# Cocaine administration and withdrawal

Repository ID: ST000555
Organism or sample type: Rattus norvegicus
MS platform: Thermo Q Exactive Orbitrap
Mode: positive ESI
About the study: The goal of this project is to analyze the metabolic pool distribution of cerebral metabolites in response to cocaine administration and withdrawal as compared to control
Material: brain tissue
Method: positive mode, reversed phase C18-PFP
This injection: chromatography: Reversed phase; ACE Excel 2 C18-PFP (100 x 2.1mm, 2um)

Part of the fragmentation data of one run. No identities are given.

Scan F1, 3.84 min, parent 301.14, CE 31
133.14 718
134.12 999
271.32 127

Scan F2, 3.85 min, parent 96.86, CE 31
55.10 632
67.23 49
69.11 999
79.16 998
97.08 175

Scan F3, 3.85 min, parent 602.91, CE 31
301.09 621
302.08 999
303.21 493
304.12 76
328.88 45
330.18 45
331.03 46
435.22 74
436.32 43
467.15 144
468.23 45
469.19 74
476.16 56
513.40 61
532.17 59
541.81 40
565.68 62
567.69 40
568.52 43
571.12 55
571.79 44
572.99 143
576.27 44
578.92 63
581.04 95
583.12 70
584.84 67
585.47 91
586.50 42
593.18 46
594.30 47

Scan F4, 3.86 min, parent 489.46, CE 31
229.62 86
243.08 43
251.51 107
273.53 135
295.69 93
436.88 89
458.84 89
472.31 999
480.63 148

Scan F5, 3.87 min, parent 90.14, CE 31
60.37 63
61.93 999
72.11 816

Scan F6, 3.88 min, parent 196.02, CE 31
149.11 78
150.13 999
163.25 129
164.06 509

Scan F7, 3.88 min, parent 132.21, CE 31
86.16 999

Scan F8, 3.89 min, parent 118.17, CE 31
72.12 999

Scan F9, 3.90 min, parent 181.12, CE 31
132.34 49
133.16 603
134.15 999
135.10 229
149.05 421
162.07 50
163.08 98

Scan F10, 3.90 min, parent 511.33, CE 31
177.11 49
207.57 46
221.10 86
229.52 124
243.10 60
251.49 167
264.98 54
273.45 169
295.71 135
317.57 87
458.87 114
480.92 126
493.63 62
494.27 999
502.67 42

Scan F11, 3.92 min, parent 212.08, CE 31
95.08 41
105.04 59
111.17 50
119.13 45
123.05 48
133.14 50
135.20 47
141.04 76
149.08 400
150.03 107
151.16 119
152.05 62
153.01 66
155.15 68
165.16 119
166.10 229
167.04 155
168.14 58
169.11 164
170.11 65
175.26 126
176.40 76
177.19 206
179.05 240
180.09 147
181.18 114
183.13 233
184.23 127
185.05 88
193.09 999
193.99 965
195.00 443
196.06 45

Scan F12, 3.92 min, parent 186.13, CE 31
83.11 374
84.19 61
110.08 694
111.17 140
123.21 174
125.15 47
126.16 75
129.18 187
130.14 51
139.10 166
140.18 126
141.04 41
142.14 47
143.07 93
149.13 99
150.24 51
151.17 80
153.05 111
154.04 133
156.54 40
157.17 201
158.18 81
167.09 999
168.15 428
169.03 727
170.09 146

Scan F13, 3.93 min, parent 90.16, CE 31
61.13 383
61.97 999
72.09 857
73.12 53

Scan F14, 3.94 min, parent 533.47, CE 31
177.21 71
207.58 68
221.10 126
229.63 114
243.01 59
251.64 243
265.15 70
273.42 204
295.67 188
309.05 41
317.44 89
339.49 55
353.13 41
471.82 66
480.73 131
502.81 218
515.78 221
516.39 999
524.73 67

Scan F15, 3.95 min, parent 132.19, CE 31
86.15 999

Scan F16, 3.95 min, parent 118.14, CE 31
72.10 999

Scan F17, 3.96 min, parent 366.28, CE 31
264.24 90
292.24 48
293.25 73
305.30 53
320.26 999
321.28 222
322.26 73

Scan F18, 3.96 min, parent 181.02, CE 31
132.33 45
133.17 631
134.14 999
135.12 200
148.98 254
162.02 51
163.09 120

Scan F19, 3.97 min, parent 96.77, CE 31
55.16 395
67.09 68
68.50 105
69.17 644
79.13 999

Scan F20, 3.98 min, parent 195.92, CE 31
150.16 50
151.05 42
163.34 159
163.98 999
177.07 65
178.09 64

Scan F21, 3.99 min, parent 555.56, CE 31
177.14 83
199.13 48
207.56 49
221.13 152
229.57 152
243.09 57
251.53 202
265.07 49
273.55 226
294.87 41
295.55 171
309.10 49
317.45 122
339.52 47
353.04 53
449.64 43
471.70 42
494.31 63
502.82 192
516.10 51
524.88 215
537.44 117
538.35 999

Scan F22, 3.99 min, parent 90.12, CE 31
60.41 104
61.36 519
62.05 860
71.52 141
72.13 999
73.15 53
90.12 61

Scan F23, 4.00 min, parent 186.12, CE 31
88.12 857
110.07 704
111.14 90
123.20 127
125.09 54
126.14 59
139.15 183
140.15 124
141.02 74
143.10 69
149.18 98
151.14 114
153.07 141
154.05 116
157.05 215
158.17 74
167.10 999
168.24 426
169.04 694
170.07 136

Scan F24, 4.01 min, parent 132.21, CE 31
86.10 999

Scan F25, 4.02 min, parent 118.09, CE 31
72.12 999

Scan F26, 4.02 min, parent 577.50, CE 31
177.14 77
199.13 43
207.72 51
221.11 181
229.51 125
243.06 69
251.71 215
265.14 89
273.34 205
295.38 132
309.13 51
317.51 67
353.02 44
396.99 46
405.68 46
471.37 49
493.94 52
515.50 69
516.34 53
524.78 144
537.81 47
546.89 249
560.34 999

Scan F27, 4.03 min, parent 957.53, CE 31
734.57 528
743.17 336
821.71 342
822.63 492
835.22 367
843.27 401
858.71 392
862.88 837
882.96 448
883.75 334
884.74 706
889.53 561
895.29 748
896.30 522
898.98 601
906.08 571
912.18 999
915.25 453
917.72 464
921.59 548
922.57 478
923.95 352
925.60 389
928.20 771
930.65 633
932.88 568
934.13 404
936.14 337
937.37 727
939.24 754
939.95 666
940.59 500
941.63 657
942.42 743
944.39 737
945.43 747

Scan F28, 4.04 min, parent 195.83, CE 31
134.14 123
135.13 88
150.24 52
151.10 160
163.26 269
163.98 999
167.10 40
177.13 112
178.12 91

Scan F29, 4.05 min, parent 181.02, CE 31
133.15 646
134.14 999
135.12 213
148.97 282
162.10 49
163.06 96

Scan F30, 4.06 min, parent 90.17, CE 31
61.30 381
62.05 932
72.03 999
72.94 42
90.08 98

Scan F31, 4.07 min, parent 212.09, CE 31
149.11 58
151.17 53
179.10 40
193.07 182
194.23 134
195.08 999

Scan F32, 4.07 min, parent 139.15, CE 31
69.07 999
83.13 124
95.12 67
97.16 41
107.10 42
121.11 432
139.16 57

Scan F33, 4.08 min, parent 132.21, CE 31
86.12 999

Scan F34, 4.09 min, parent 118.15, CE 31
72.11 999

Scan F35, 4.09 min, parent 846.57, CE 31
532.20 174
538.00 952
574.11 196
636.82 424
637.69 193
661.19 216
694.38 240
732.04 194
754.48 228
763.87 414
764.55 410
772.26 227
777.45 268
786.31 174
791.41 371
792.90 283
793.86 321
796.28 262
801.08 449
802.60 410
806.13 204
812.38 296
813.74 287
818.26 201
820.23 175
822.85 320
827.73 833
828.55 414
829.34 420
830.34 999
831.28 355
832.46 582
833.46 701
834.51 404
835.12 422
836.31 806

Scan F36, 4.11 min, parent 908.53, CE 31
538.00 281
541.46 111
579.10 77
637.14 284
693.68 65
699.23 41
707.20 270
738.46 292
756.06 93
794.96 284
834.65 553
840.60 999
892.53 45
898.17 52

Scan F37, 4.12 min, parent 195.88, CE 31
134.10 514
135.14 240
163.90 999
177.10 62
178.05 52

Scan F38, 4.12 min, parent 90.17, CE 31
58.05 43
60.84 156
62.03 999
72.11 981

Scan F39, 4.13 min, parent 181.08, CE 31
133.15 662
134.11 999
135.13 210
148.97 272
162.07 57
163.07 85

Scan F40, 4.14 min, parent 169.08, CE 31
123.11 95
137.01 436
141.12 184
150.13 999
151.11 884
